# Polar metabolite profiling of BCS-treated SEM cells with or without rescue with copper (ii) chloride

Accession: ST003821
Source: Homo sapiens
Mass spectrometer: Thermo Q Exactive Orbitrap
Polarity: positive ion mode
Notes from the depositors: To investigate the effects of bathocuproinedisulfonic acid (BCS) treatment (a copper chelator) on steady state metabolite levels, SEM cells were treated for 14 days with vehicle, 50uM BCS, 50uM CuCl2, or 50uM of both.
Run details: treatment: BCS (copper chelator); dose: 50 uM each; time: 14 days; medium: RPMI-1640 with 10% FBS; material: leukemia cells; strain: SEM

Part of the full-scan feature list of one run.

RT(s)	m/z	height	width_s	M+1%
951	169.134	7.7e4	205	-
952	135.077	6.9e4	121	-
955	87.092	1.0e5	211	-
958	712.358	9.0e4	66	-
963	112.087	1.6e5	161	-
963	168.138	1.6e5	202	-
964	315.174	4.8e5	135	-
966	152.047	5.9e5	529	-
966	74.096	5.0e5	470	-
966	252.997	1.0e5	400	-
966	436.340	8.5e4	93	-
966	200.128	7.6e4	412	-
966	154.086	7.4e4	330	-
967	194.085	1.1e5	129	-
967	284.196	6.7e4	81	-
967	214.099	6.6e4	87	-
972	316.176	1.3e5	115	-
972	252.159	7.1e4	192	-
975	170.118	1.0e5	210	-
983	155.107	2.1e5	665	-
983	223.064	7.7e4	406	-
983	197.154	7.4e4	423	-
983	236.123	7.0e4	21	-
984	198.124	7.9e4	127	-
984	712.502	7.6e4	8	-
986	172.133	5.5e5	374	-
986	206.114	9.8e4	29	-
987	241.155	1.0e5	208	-
989	188.129	7.5e4	232	-
1007	162.087	9.9e4	41	-
1013	176.103	3.2e5	29	-
1013	270.148	2.1e5	77	-
1027	146.092	1.3e5	49	-
1032	257.968	1.2e5	155	-
1033	311.944	1.8e5	159	-
1035	375.936	1.6e5	195	20
1044	449.336	8.3e4	91	-
1046	180.044	7.8e4	225	-
1047	164.103	4.4e5	48	-
1047	335.944	7.2e4	189	-
1049	346.981	9.2e4	146	-
1053	274.994	1.2e5	153	-
1055	233.968	1.6e5	140	-
1059	198.001	2.5e5	158	-
1059	352.920	1.3e5	161	-
1059	378.899	1.2e5	143	-
1063	393.946	7.1e4	68	-
1063	710.073	6.6e4	15	-
1066	274.944	1.6e5	108	-
1067	452.880	1.5e5	140	-
1069	440.942	6.6e4	31	-
1070	135.076	1.2e5	29	-
1075	297.959	1.1e5	111	-
1076	143.040	4.2e5	129	-
1078	351.936	2.2e5	164	-
1081	119.040	1.4e5	95	-
1083	374.902	4.1e5	62	15
1083	273.960	1.2e5	83	-
1084	197.017	1.6e5	126	-
1084	174.001	1.2e5	120	-
1084	120.024	1.1e5	98	-
1086	161.050	1.7e5	115	-
1086	438.840	1.1e5	49	-
1089	296.925	2.3e5	37	-
1089	378.873	1.0e5	26	-
1089	422.864	8.7e4	28	-
1090	218.949	1.4e5	18	-
1090	362.897	1.1e5	9	-
1090	400.855	9.7e4	8	-
1090	202.934	8.9e4	9	-
1092	356.855	7.0e4	8	-
1098	158.165	3.2e5	60	-
1098	119.086	7.3e4	423	-
1099	169.122	1.1e5	486	-
1101	191.128	1.3e5	427	-
1102	84.963	1.4e5	6	-
1102	95.060	1.4e5	35	-
1102	206.943	1.2e5	13	-
1102	73.065	9.0e4	244	-
1102	155.070	8.2e4	6	-
1104	890.703	1.1e5	7	-
1104	139.075	9.4e4	420	-
1105	202.922	3.1e5	38	-
1105	352.899	1.6e5	9	-
1107	559.853	6.0e5	22	-
1107	128.939	2.9e5	16	-
1107	250.949	2.8e5	18	-
1107	582.337	2.7e5	18	73
1107	635.317	2.4e5	23	-
1107	129.139	1.9e5	93	-
1107	302.904	1.8e5	19	-
1107	308.885	1.1e5	27	-
1108	709.778	4.4e5	15	-
1108	173.078	3.5e5	23	-
1108	781.297	3.4e5	9	-
1108	84.963	3.1e5	6	-
1108	455.863	2.8e5	15	-
1108	186.957	2.4e5	22	-
1108	166.975	2.1e5	32	-
1108	705.832	1.9e5	23	-
